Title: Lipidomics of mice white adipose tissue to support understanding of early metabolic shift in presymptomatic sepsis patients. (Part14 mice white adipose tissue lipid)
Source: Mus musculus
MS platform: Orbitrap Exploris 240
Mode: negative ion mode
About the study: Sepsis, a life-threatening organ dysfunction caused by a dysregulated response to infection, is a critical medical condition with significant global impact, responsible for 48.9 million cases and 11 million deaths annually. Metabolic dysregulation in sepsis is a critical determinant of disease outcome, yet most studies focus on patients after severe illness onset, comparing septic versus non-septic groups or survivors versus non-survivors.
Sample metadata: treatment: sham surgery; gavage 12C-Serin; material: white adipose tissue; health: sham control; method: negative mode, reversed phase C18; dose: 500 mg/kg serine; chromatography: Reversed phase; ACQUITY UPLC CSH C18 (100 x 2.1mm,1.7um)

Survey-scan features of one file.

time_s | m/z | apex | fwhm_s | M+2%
113 | 468.145 | 7.9e4 | 3 | -
113 | 531.221 | 6.8e4 | 3 | -
113 | 464.136 | 6.8e4 | 3 | -
113 | 680.306 | 6.8e4 | 2 | -
113 | 436.063 | 6.1e4 | 4 | -
113 | 221.889 | 1.6e5 | 12 | -
113 | 219.892 | 1.5e5 | 19 | -
113 | 498.070 | 1.3e5 | 3 | -
113 | 458.116 | 9.4e4 | 3 | -
114 | 239.949 | 1.8e5 | 35 | -
114 | 231.918 | 1.4e5 | 54 | -
115 | 274.960 | 7.2e4 | 10 | -
115 | 416.074 | 6.1e4 | 31 | -
116 | 568.362 | 2.3e5 | 5 | -
116 | 606.038 | 1.6e5 | 7 | -
117 | 504.134 | 9.4e4 | 59 | -
117 | 305.936 | 8.3e4 | 7 | -
117 | 303.939 | 1.3e5 | 6 | -
117 | 492.109 | 8.5e4 | 31 | -
119 | 585.981 | 1.9e5 | 7 | 92
119 | 637.052 | 1.3e5 | 5 | -
119 | 657.974 | 9.3e4 | 5 | -
119 | 577.085 | 4.6e5 | 6 | 23
119 | 596.009 | 4.2e5 | 7 | 61
119 | 647.946 | 1.0e5 | 3 | -
120 | 255.770 | 1.6e5 | 7 | -
120 | 776.925 | 9.5e4 | 3 | -
120 | 352.854 | 6.1e4 | 37 | -
121 | 667.116 | 2.5e5 | 5 | 38
121 | 203.074 | 2.3e5 | 5 | -
121 | 371.066 | 1.6e5 | 5 | -
121 | 201.071 | 1.6e5 | 4 | -
121 | 718.982 | 1.1e5 | 3 | -
121 | 716.033 | 1.1e5 | 6 | -
121 | 257.768 | 1.0e5 | 5 | -
121 | 768.791 | 7.9e4 | 7 | -
121 | 212.882 | 6.2e4 | 8 | -
121 | 225.025 | 4.3e5 | 3 | -
121 | 719.091 | 4.2e5 | 5 | 38
121 | 224.027 | 3.9e5 | 5 | -
121 | 695.110 | 3.8e5 | 5 | 37
121 | 297.047 | 3.7e5 | 5 | -
121 | 678.061 | 3.5e5 | 5 | -
121 | 701.085 | 3.5e5 | 5 | 39
121 | 693.035 | 3.4e5 | 6 | 52
121 | 748.044 | 3.0e5 | 5 | 44
121 | 738.015 | 2.8e5 | 5 | 61
121 | 623.108 | 2.7e5 | 5 | 101
121 | 561.131 | 2.2e5 | 4 | -
121 | 607.136 | 2.0e5 | 3 | -
121 | 1123.195 | 1.9e5 | 3 | -
121 | 608.138 | 1.8e5 | 3 | -
121 | 804.104 | 1.7e5 | 4 | -
121 | 1184.172 | 1.4e5 | 5 | -
121 | 1159.168 | 1.3e5 | 3 | -
121 | 666.119 | 1.2e5 | 3 | -
121 | 253.772 | 1.1e5 | 6 | -
121 | 635.059 | 1.1e5 | 3 | -
121 | 227.493 | 1.0e5 | 5 | -
121 | 236.759 | 1.0e5 | 11 | -
121 | 689.015 | 1.0e5 | 4 | -
121 | 693.135 | 9.2e4 | 5 | -
121 | 305.917 | 9.1e4 | 7 | -
122 | 730.040 | 4.7e5 | 5 | 28
122 | 658.004 | 4.7e5 | 5 | -
122 | 714.035 | 2.5e5 | 5 | -
122 | 694.110 | 2.1e5 | 4 | -
122 | 697.047 | 1.8e5 | 5 | -
122 | 704.007 | 1.6e5 | 6 | 88
122 | 764.056 | 1.4e5 | 6 | -
122 | 480.309 | 1.2e5 | 3 | -
123 | 707.012 | 1.2e5 | 5 | -
123 | 418.894 | 8.4e4 | 13 | -
123 | 486.881 | 6.2e4 | 5 | -
123 | 725.006 | 6.0e4 | 5 | -
123 | 327.233 | 4.6e5 | 3 | -
123 | 687.019 | 1.2e5 | 3 | -
123 | 954.261 | 1.2e5 | 2 | -
123 | 743.135 | 1.1e5 | 7 | -
123 | 686.077 | 9.2e4 | 5 | -
124 | 852.231 | 1.7e5 | 3 | 54
124 | 889.369 | 1.7e5 | 3 | -
124 | 762.057 | 1.5e5 | 6 | -
124 | 488.075 | 1.3e5 | 3 | -
124 | 523.062 | 1.1e5 | 3 | -
124 | 518.832 | 9.6e4 | 9 | -
124 | 231.871 | 7.2e4 | 7 | -
124 | 498.103 | 6.0e4 | 3 | -
125 | 474.192 | 3.8e5 | 4 | -
125 | 445.238 | 3.4e5 | 3 | -
125 | 388.043 | 1.9e5 | 4 | -
125 | 458.127 | 1.8e5 | 3 | -
125 | 833.307 | 1.5e5 | 3 | -
125 | 417.243 | 1.4e5 | 3 | -
125 | 477.140 | 1.3e5 | 3 | -
125 | 452.139 | 1.2e5 | 3 | -
125 | 855.229 | 9.5e4 | 3 | -
125 | 862.260 | 9.4e4 | 3 | -
125 | 712.028 | 8.1e4 | 3 | -
125 | 356.129 | 7.7e4 | 3 | -
125 | 835.307 | 6.5e4 | 3 | -
125 | 390.040 | 1.8e5 | 4 | -
125 | 482.811 | 6.4e4 | 6 | -
127 | 504.135 | 8.7e4 | 6 | -
127 | 221.889 | 8.1e4 | 5 | -
127 | 637.052 | 7.9e4 | 4 | -
127 | 252.996 | 7.7e4 | 7 | -
127 | 223.839 | 6.8e4 | 7 | -
127 | 229.920 | 1.6e5 | 7 | -
127 | 596.009 | 1.6e5 | 3 | 57
127 | 231.917 | 1.1e5 | 7 | -
127 | 303.939 | 1.1e5 | 5 | -
127 | 219.892 | 9.9e4 | 6 | -
127 | 313.968 | 9.0e4 | 5 | -
127 | 587.978 | 7.2e4 | 3 | -
127 | 578.086 | 7.0e4 | 3 | -
127 | 585.981 | 6.6e4 | 3 | -
127 | 254.956 | 6.2e4 | 5 | -
128 | 221.842 | 4.1e5 | 7 | -
128 | 215.868 | 3.7e5 | 6 | -
128 | 217.865 | 2.2e5 | 6 | -
128 | 261.892 | 1.5e5 | 7 | -
128 | 209.834 | 1.4e5 | 5 | -
128 | 255.822 | 1.3e5 | 5 | -
128 | 204.974 | 1.3e5 | 5 | -
128 | 305.936 | 7.5e4 | 5 | -
128 | 228.960 | 7.5e4 | 7 | -
129 | 502.138 | 1.4e5 | 8 | -
129 | 512.166 | 1.1e5 | 7 | -
129 | 263.889 | 1.1e5 | 7 | -
129 | 606.038 | 9.3e4 | 5 | -
129 | 271.921 | 7.5e4 | 7 | -
129 | 458.128 | 4.5e5 | 3 | -
129 | 493.242 | 3.4e5 | 8 | -
129 | 452.139 | 3.0e5 | 3 | -
129 | 517.241 | 2.0e5 | 4 | -
129 | 477.141 | 1.9e5 | 4 | -
129 | 488.116 | 1.6e5 | 3 | -
129 | 489.246 | 1.3e5 | 3 | -
129 | 515.114 | 9.6e4 | 2 | -
129 | 310.858 | 7.5e4 | 24 | -
129 | 208.977 | 6.1e4 | 16 | -
130 | 371.066 | 3.2e5 | 7 | 19
130 | 595.099 | 2.2e5 | 4 | 39
130 | 523.061 | 8.8e4 | 5 | -
130 | 462.167 | 6.7e4 | 10 | -
131 | 802.095 | 1.7e5 | 5 | -
131 | 688.110 | 1.2e5 | 5 | -
131 | 377.273 | 9.2e4 | 7 | -
131 | 656.160 | 6.0e4 | 7 | -
131 | 678.092 | 5.9e4 | 6 | -
131 | 277.184 | 4.0e5 | 5 | -
131 | 265.148 | 3.8e5 | 5 | -
131 | 291.200 | 3.0e5 | 4 | -
131 | 683.504 | 2.9e5 | 4 | -
131 | 1358.057 | 2.5e5 | 3 | -
131 | 513.226 | 1.9e5 | 6 | -
131 | 734.107 | 1.8e5 | 5 | -
131 | 997.811 | 1.4e5 | 3 | -
131 | 643.184 | 1.2e5 | 4 | -
131 | 781.427 | 1.0e5 | 3 | -
131 | 588.173 | 1.0e5 | 6 | -
131 | 803.507 | 9.1e4 | 4 | -
131 | 789.428 | 9.1e4 | 3 | -
131 | 576.863 | 9.0e4 | 7 | -
131 | 870.081 | 8.8e4 | 5 | -
131 | 783.426 | 8.4e4 | 3 | -
131 | 1357.056 | 8.0e4 | 3 | -
131 | 524.850 | 7.7e4 | 9 | -
131 | 397.226 | 7.2e4 | 4 | -
131 | 319.889 | 6.6e4 | 5 | -
131 | 903.386 | 6.6e4 | 5 | -
131 | 381.231 | 6.1e4 | 3 | -
131 | 289.938 | 6.0e4 | 8 | -
131 | 943.421 | 6.0e4 | 5 | -
131 | 319.231 | 5.9e4 | 5 | -
132 | 735.520 | 4.8e5 | 3 | -
132 | 672.137 | 4.3e5 | 5 | 10
132 | 440.889 | 3.5e5 | 9 | -
132 | 320.886 | 3.0e5 | 8 | -
132 | 495.221 | 2.7e5 | 7 | -
132 | 293.179 | 2.5e5 | 4 | -
132 | 751.515 | 2.1e5 | 4 | -
132 | 725.492 | 2.1e5 | 3 | -
132 | 740.124 | 2.0e5 | 5 | -
132 | 365.246 | 2.0e5 | 3 | -
132 | 309.174 | 1.9e5 | 4 | -
132 | 787.427 | 1.9e5 | 3 | -
132 | 429.195 | 1.8e5 | 5 | -
132 | 305.215 | 1.7e5 | 4 | -
132 | 508.876 | 1.6e5 | 9 | -
132 | 785.425 | 1.5e5 | 3 | -
132 | 353.200 | 1.3e5 | 4 | -
132 | 375.275 | 1.3e5 | 4 | -
132 | 734.524 | 1.3e5 | 3 | -
132 | 378.858 | 1.2e5 | 7 | -
132 | 784.426 | 1.1e5 | 3 | -
132 | 575.196 | 1.1e5 | 5 | -
132 | 343.994 | 1.1e5 | 9 | -
132 | 586.820 | 1.0e5 | 9 | -
132 | 949.436 | 9.8e4 | 3 | -
132 | 337.205 | 9.5e4 | 5 | -
132 | 412.192 | 9.0e4 | 5 | -
132 | 649.108 | 8.6e4 | 4 | -
132 | 316.887 | 8.2e4 | 6 | -
132 | 450.844 | 7.9e4 | 9 | -
132 | 1011.408 | 7.0e4 | 4 | -
132 | 711.077 | 6.8e4 | 6 | -
132 | 459.291 | 6.7e4 | 6 | -
132 | 779.065 | 6.1e4 | 5 | -
133 | 429.266 | 2.8e5 | 7 | -
133 | 427.287 | 9.8e4 | 5 | -
133 | 446.845 | 8.1e4 | 7 | -
133 | 678.154 | 7.0e4 | 5 | -
133 | 644.789 | 6.9e4 | 7 | -
133 | 610.167 | 6.3e4 | 5 | -
133 | 353.142 | 6.0e4 | 6 | -
133 | 756.098 | 5.9e4 | 5 | -
133 | 542.179 | 3.4e5 | 7 | -
133 | 803.396 | 3.2e5 | 5 | 80
133 | 801.400 | 2.7e5 | 5 | -
133 | 620.122 | 1.7e5 | 6 | 36
133 | 415.192 | 1.5e5 | 4 | -
133 | 253.217 | 1.5e5 | 5 | -
133 | 456.862 | 1.3e5 | 8 | -
133 | 793.405 | 1.2e5 | 5 | -
133 | 594.122 | 9.1e4 | 8 | -
133 | 800.402 | 8.6e4 | 5 | -
133 | 731.507 | 8.1e4 | 6 | -
133 | 322.887 | 7.8e4 | 19 | -
133 | 373.045 | 7.6e4 | 9 | -
133 | 755.507 | 7.4e4 | 5 | -
133 | 428.270 | 7.1e4 | 7 | -
133 | 486.192 | 7.0e4 | 5 | -
133 | 808.111 | 6.7e4 | 7 | -
133 | 795.403 | 6.2e4 | 5 | -
134 | 532.150 | 8.8e4 | 5 | -
134 | 226.966 | 6.6e4 | 13 | -
134 | 452.139 | 2.8e5 | 5 | -
134 | 382.145 | 1.5e5 | 5 | -
134 | 465.207 | 1.1e5 | 4 | -
134 | 301.023 | 8.3e4 | 3 | -
134 | 381.105 | 8.0e4 | 3 | -
134 | 248.849 | 6.7e4 | 7 | -
134 | 246.852 | 6.5e4 | 9 | -
135 | 507.121 | 4.1e5 | 3 | 27
135 | 303.233 | 4.0e5 | 3 | -
135 | 557.059 | 2.8e5 | 3 | 82
135 | 517.240 | 1.7e5 | 5 | -
135 | 488.116 | 1.6e5 | 4 | -
135 | 300.026 | 1.3e5 | 3 | -
135 | 513.116 | 1.2e5 | 5 | -
135 | 474.103 | 8.7e4 | 3 | -
136 | 635.075 | 2.9e5 | 3 | 22
136 | 493.242 | 2.6e5 | 12 | -
136 | 414.059 | 1.9e5 | 5 | 89
136 | 666.005 | 1.5e5 | 4 | 44
136 | 464.074 | 1.3e5 | 3 | -
136 | 489.246 | 1.2e5 | 5 | -
136 | 466.071 | 1.1e5 | 3 | -
136 | 584.078 | 1.0e5 | 3 | -
136 | 515.114 | 8.6e4 | 5 | -
136 | 424.087 | 8.5e4 | 5 | -
136 | 227.894 | 6.9e4 | 17 | -
136 | 717.102 | 6.6e4 | 3 | -
136 | 526.136 | 6.0e4 | 6 | 74
136 | 241.946 | 5.8e4 | 17 | -
136 | 655.976 | 2.4e5 | 4 | 56
136 | 637.048 | 1.5e5 | 4 | 38
136 | 707.076 | 1.1e5 | 3 | 66
136 | 512.166 | 1.1e5 | 7 | -
136 | 504.135 | 8.9e4 | 7 | -
136 | 308.907 | 8.8e4 | 54 | -
136 | 271.921 | 7.7e4 | 7 | -
136 | 591.119 | 6.8e4 | 3 | -
136 | 736.093 | 6.3e4 | 3 | -
137 | 299.002 | 2.2e5 | 7 | -
137 | 447.064 | 2.1e5 | 5 | 25
137 | 785.092 | 2.0e5 | 3 | -
137 | 252.997 | 7.5e4 | 6 | -
137 | 645.947 | 6.8e4 | 4 | 108
137 | 599.237 | 6.3e4 | 5 | 95
137 | 735.096 | 6.0e4 | 4 | -
138 | 651.104 | 2.2e5 | 7 | -
138 | 805.993 | 1.7e5 | 4 | 84
138 | 502.137 | 1.6e5 | 7 | -
138 | 787.067 | 1.2e5 | 4 | 62
138 | 263.889 | 1.0e5 | 7 | -
138 | 816.021 | 9.6e4 | 3 | 56
138 | 672.005 | 1.7e5 | 3 | 65
138 | 653.078 | 1.3e5 | 3 | -
138 | 682.033 | 1.0e5 | 3 | -
138 | 231.871 | 7.2e4 | 7 | -
139 | 261.892 | 1.4e5 | 7 | -
139 | 257.819 | 1.3e5 | 7 | -
139 | 303.939 | 1.2e5 | 5 | -
139 | 480.150 | 1.0e5 | 3 | -
139 | 660.000 | 8.2e4 | 6 | -
139 | 518.125 | 8.2e4 | 3 | -
139 | 482.147 | 6.6e4 | 3 | -
139 | 254.957 | 6.2e4 | 6 | -
140 | 341.049 | 2.7e5 | 7 | -
140 | 204.974 | 1.1e5 | 6 | -
140 | 313.968 | 9.9e4 | 6 | -
140 | 209.834 | 1.5e5 | 7 | -
140 | 223.840 | 1.0e5 | 6 | -
140 | 228.960 | 9.9e4 | 8 | -
141 | 551.087 | 1.7e5 | 3 | -
141 | 230.766 | 1.5e5 | 6 | -
142 | 583.986 | 3.7e5 | 3 | -
142 | 610.062 | 2.7e5 | 2 | -
142 | 591.137 | 2.4e5 | 2 | -
142 | 612.059 | 1.5e5 | 3 | -
142 | 620.091 | 1.5e5 | 2 | -
142 | 255.770 | 1.2e5 | 3 | -
142 | 593.096 | 1.0e5 | 2 | -
142 | 645.991 | 3.9e5 | 3 | -
142 | 533.117 | 3.6e5 | 4 | -
142 | 656.021 | 2.9e5 | 3 | -
142 | 604.043 | 2.9e5 | 3 | -
142 | 321.904 | 1.4e5 | 17 | -
143 | 372.901 | 2.9e5 | 9 | -
143 | 371.065 | 2.7e5 | 4 | -
143 | 294.885 | 1.9e5 | 5 | -
143 | 227.494 | 1.7e5 | 5 | -
144 | 221.889 | 3.4e5 | 8 | -
144 | 201.071 | 1.8e5 | 5 | -
144 | 378.858 | 1.8e5 | 5 | -
144 | 669.108 | 1.3e5 | 6 | -
144 | 221.025 | 4.3e5 | 43 | -
144 | 502.084 | 4.1e5 | 6 | -
144 | 203.074 | 3.9e5 | 4 | -
144 | 538.148 | 3.1e5 | 3 | -
144 | 413.100 | 2.4e5 | 3 | -
144 | 647.447 | 2.3e5 | 3 | -
144 | 231.918 | 2.3e5 | 8 | -
144 | 310.931 | 2.3e5 | 9 | -
144 | 448.108 | 1.6e5 | 4 | -
144 | 231.932 | 1.5e5 | 8 | -
144 | 343.995 | 1.4e5 | 4 | -
144 | 239.903 | 1.4e5 | 13 | -
144 | 242.898 | 1.1e5 | 8 | -
145 | 474.183 | 4.9e5 | 4 | -
145 | 239.949 | 4.5e5 | 4 | -
145 | 215.868 | 4.4e5 | 33 | -
145 | 265.148 | 4.3e5 | 4 | -
145 | 454.098 | 4.1e5 | 3 | -
145 | 291.200 | 3.9e5 | 3 | -
145 | 219.892 | 3.9e5 | 6 | -
145 | 491.190 | 3.7e5 | 7 | -
145 | 909.677 | 3.5e5 | 3 | -
145 | 725.424 | 3.3e5 | 3 | -
145 | 217.866 | 3.2e5 | 40 | -
145 | 938.629 | 3.0e5 | 3 | -
145 | 309.174 | 2.8e5 | 3 | -
145 | 305.215 | 2.6e5 | 2 | -
145 | 365.884 | 1.9e5 | 17 | -
145 | 658.391 | 1.9e5 | 4 | -
145 | 241.946 | 1.8e5 | 3 | -
145 | 795.225 | 1.7e5 | 3 | -
145 | 427.163 | 1.6e5 | 3 | -
145 | 310.870 | 1.5e5 | 7 | -
145 | 227.894 | 1.4e5 | 4 | -
146 | 277.184 | 3.9e5 | 5 | -
146 | 229.920 | 3.7e5 | 5 | -
146 | 248.900 | 2.1e5 | 7 | -
146 | 407.102 | 1.1e5 | 3 | -
146 | 322.887 | 9.9e4 | 3 | -
146 | 450.844 | 7.4e4 | 5 | -
146 | 373.045 | 3.3e5 | 3 | -
146 | 480.150 | 1.5e5 | 5 | -
146 | 446.085 | 1.3e5 | 3 | -
147 | 707.076 | 1.2e5 | 3 | 82
147 | 447.083 | 1.0e5 | 3 | -
147 | 562.988 | 7.0e4 | 2 | -
147 | 533.237 | 6.9e4 | 4 | -
147 | 734.095 | 5.9e4 | 3 | -
148 | 652.044 | 1.5e5 | 3 | -
148 | 785.092 | 1.1e5 | 3 | -
148 | 482.147 | 7.2e4 | 4 | -
148 | 623.090 | 2.0e5 | 3 | 28
148 | 642.015 | 1.8e5 | 3 | 51
148 | 651.104 | 1.4e5 | 5 | 41
148 | 680.057 | 9.9e4 | 3 | -
148 | 805.993 | 7.8e4 | 3 | -
149 | 598.007 | 1.3e5 | 5 | -
149 | 670.028 | 1.1e5 | 7 | -
149 | 597.010 | 8.4e4 | 5 | -
149 | 672.025 | 8.0e4 | 4 | -
149 | 490.111 | 6.6e4 | 11 | -
149 | 631.986 | 6.4e4 | 3 | -
150 | 494.106 | 8.5e4 | 29 | -
150 | 587.978 | 6.9e4 | 7 | -
150 | 578.085 | 6.4e4 | 7 | -
151 | 492.109 | 1.3e5 | 27 | -
151 | 585.981 | 6.6e4 | 9 | -
152 | 547.092 | 1.7e5 | 4 | 34
152 | 566.017 | 1.3e5 | 4 | 51
152 | 402.059 | 7.9e4 | 4 | -
152 | 557.985 | 7.5e4 | 4 | -
